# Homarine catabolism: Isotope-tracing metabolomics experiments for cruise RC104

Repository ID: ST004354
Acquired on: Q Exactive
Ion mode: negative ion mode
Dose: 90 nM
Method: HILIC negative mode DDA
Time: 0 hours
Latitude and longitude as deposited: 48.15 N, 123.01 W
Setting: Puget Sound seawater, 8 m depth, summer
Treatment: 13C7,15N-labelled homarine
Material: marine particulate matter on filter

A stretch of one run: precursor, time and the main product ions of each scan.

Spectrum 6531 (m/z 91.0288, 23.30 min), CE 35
50.0024  22
64.0180  4
65.0133  1
74.9896  13
83.9837  1
84.0051  1
88.9869  1
91.0289  100

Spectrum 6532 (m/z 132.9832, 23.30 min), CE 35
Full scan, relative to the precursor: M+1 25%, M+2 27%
64.0181  1
65.0133  4
65.9973  1
67.0289  1
68.0322  1
74.9926  9
81.0446  1
82.0398  1
91.0289  5
92.0242  1
92.0323  1
93.0001  1
105.0446  1
106.0286  1
106.0398  3
132.9833  100

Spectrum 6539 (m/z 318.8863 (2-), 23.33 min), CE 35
64.1907  17
83.8714  16
221.9989  41
244.9327  73
257.9228  72
257.9392  25
258.4230  24
266.9276  33
266.9413  100
267.4280  23
279.9163  94
283.4078  23
283.9019  21
288.4359  20
288.9202  17
292.9062  33
292.9220  30
293.4087  29
296.8966  21
302.4117  16
305.8981  21
310.9303  25

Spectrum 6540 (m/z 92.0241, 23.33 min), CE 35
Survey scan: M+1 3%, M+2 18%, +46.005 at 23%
50.0024  5
51.0057  1
64.0055  2
64.0181  1
65.0133  100
65.9973  2
92.0242  52

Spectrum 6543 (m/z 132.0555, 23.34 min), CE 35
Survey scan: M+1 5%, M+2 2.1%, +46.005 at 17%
50.0024  5
58.0286  2
59.0126  4
64.0180  8
65.0133  16
65.9973  1
66.0337  1
67.0289  64
74.9925  9
77.0133  6
81.0446  18
89.0132  3
89.9796  2
90.0166  3
90.0336  3
90.9877  1
91.0289  100
93.0000  1
105.0193  2
105.0446  33
106.0397  3
132.0556  91

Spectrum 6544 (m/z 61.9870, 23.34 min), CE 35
60.9919  1
61.9872  100
61.9952  68

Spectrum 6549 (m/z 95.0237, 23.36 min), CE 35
50.0023  2
58.9707  2
65.0133  1
65.9973  1
67.0289  3
68.0129  14
76.9688  100
78.9176  5
95.0238  21

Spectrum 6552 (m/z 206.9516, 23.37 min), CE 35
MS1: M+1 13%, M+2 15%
74.9925  1
82.0398  1
95.0236  1
109.0396  1
121.0396  1
132.9832  7
137.0350  1
180.0408  1
180.0770  1
188.9413  1
206.9518  100

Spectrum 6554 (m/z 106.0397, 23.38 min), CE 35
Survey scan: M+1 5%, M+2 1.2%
64.0181  11
65.0133  16
65.9973  1
79.0289  2
106.0399  100

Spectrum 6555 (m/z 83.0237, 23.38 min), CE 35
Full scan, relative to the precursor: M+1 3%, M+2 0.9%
65.0133  3
65.9973  1
68.0004  3
83.0239  100

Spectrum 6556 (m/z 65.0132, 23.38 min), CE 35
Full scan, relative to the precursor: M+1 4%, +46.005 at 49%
64.0055  4
65.0133  100

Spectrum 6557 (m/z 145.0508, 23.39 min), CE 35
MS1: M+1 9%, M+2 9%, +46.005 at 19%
50.0024  2
64.0180  5
65.0133  9
65.9973  2
66.0082  1
72.9227  1
77.0133  11
90.0085  3
91.0288  5
92.0243  2
100.9249  1
103.0289  3
104.0242  5
105.0320  5
105.0444  2
117.0194  3
118.0399  100
119.0238  2
119.0430  2
130.0274  2
145.0509  52

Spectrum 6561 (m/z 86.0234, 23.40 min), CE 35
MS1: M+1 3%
56.0130  2
57.9922  4
58.0286  2
59.0126  2
68.0129  3
83.8834  1
86.0235  100

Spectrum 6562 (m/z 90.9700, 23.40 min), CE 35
50.0024  17
64.0180  4
65.0133  1
74.9895  9
90.9701  100

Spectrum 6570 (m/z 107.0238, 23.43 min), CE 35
64.0054  6
64.0181  2
65.0133  100
65.9973  15
66.0085  5
79.0290  1

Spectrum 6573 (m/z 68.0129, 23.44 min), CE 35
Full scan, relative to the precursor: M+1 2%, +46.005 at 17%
50.0024  38
65.9973  3
68.0129  100

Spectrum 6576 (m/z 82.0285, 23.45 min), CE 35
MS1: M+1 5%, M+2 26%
55.0177  1
64.0180  5
65.9973  9
66.0084  2
82.0286  100

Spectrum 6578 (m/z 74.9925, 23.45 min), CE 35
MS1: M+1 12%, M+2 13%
74.9925  100

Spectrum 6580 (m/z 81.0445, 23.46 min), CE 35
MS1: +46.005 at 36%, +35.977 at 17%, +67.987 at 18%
64.0180  5
65.0133  16
81.0446  100

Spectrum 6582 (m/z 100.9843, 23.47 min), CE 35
56.9946  32
57.0333  22
57.9923  7
58.0286  100
59.0239  22
59.0320  7
60.9919  15
63.0427  6
73.0126  7
73.0281  7
73.0395  18
74.9927  18
83.0124  6
83.0239  23
84.0316  7
90.8641  6

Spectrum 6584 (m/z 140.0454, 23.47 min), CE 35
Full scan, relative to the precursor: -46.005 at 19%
58.0286  2
65.9973  5
67.0289  3
68.0131  3
74.9926  66
81.0446  4
82.0159  3
82.0398  100
83.0238  41
97.0394  7
98.0236  12
98.0347  13
98.0806  2
99.0186  4
99.0550  3
110.0349  6
112.0393  3
112.0506  4
113.0345  4
122.0346  4
140.0455  26

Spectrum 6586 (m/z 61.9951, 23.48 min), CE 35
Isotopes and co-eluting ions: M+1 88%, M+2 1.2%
60.9918  1
61.9871  100
61.9952  67

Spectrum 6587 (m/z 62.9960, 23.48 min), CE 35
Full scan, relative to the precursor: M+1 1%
60.9918  1
62.9961  100

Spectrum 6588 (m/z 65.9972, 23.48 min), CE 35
65.9974  83
66.0085  100
66.0337  1

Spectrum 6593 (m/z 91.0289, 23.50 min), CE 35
50.0024  23
59.9660  1
64.0054  1
64.0180  4
65.0133  2
74.9895  7
91.0289  100

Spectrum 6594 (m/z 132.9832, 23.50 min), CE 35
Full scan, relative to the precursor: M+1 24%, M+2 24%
59.0126  1
64.0179  1
65.0133  5
65.9973  1
67.0289  1
68.0242  1
68.0322  1
74.9925  8
82.0397  2
91.0289  7
92.0129  1
92.0241  1
92.0323  2
93.0000  1
105.0445  2
106.0286  1
106.0398  6
107.0240  1
132.9832  100

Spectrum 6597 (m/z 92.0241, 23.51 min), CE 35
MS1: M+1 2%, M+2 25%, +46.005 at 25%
50.0024  4
51.0058  1
64.0054  2
64.0181  1
65.0133  100
65.9973  1
92.0241  49

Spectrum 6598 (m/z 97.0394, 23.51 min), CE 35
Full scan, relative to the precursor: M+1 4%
65.9973  2
67.0289  6
68.0129  3
69.0082  6
69.0163  6
69.0333  4
76.9687  3
78.9578  68
78.9656  27
79.9562  7
80.0009  2
80.9156  49
82.0160  13
94.9792  3
94.9918  2
97.0395  100

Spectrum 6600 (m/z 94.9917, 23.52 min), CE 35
50.0024  2
58.9707  2
65.0133  1
65.9973  1
67.0289  3
68.0130  14
76.9688  100
78.9176  4
94.9918  78

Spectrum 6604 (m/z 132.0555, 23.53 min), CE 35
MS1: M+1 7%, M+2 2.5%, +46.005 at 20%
50.0024  4
58.0286  3
59.0126  7
64.0180  8
65.0133  21
65.9972  2
66.9517  1
67.0289  65
69.8948  2
72.9758  2
73.0170  1
74.9926  7
77.0132  6
81.0445  19
89.9796  3
90.0167  3
90.0336  2
91.0289  100
105.0195  2
105.0446  35
106.0397  2
132.0556  92
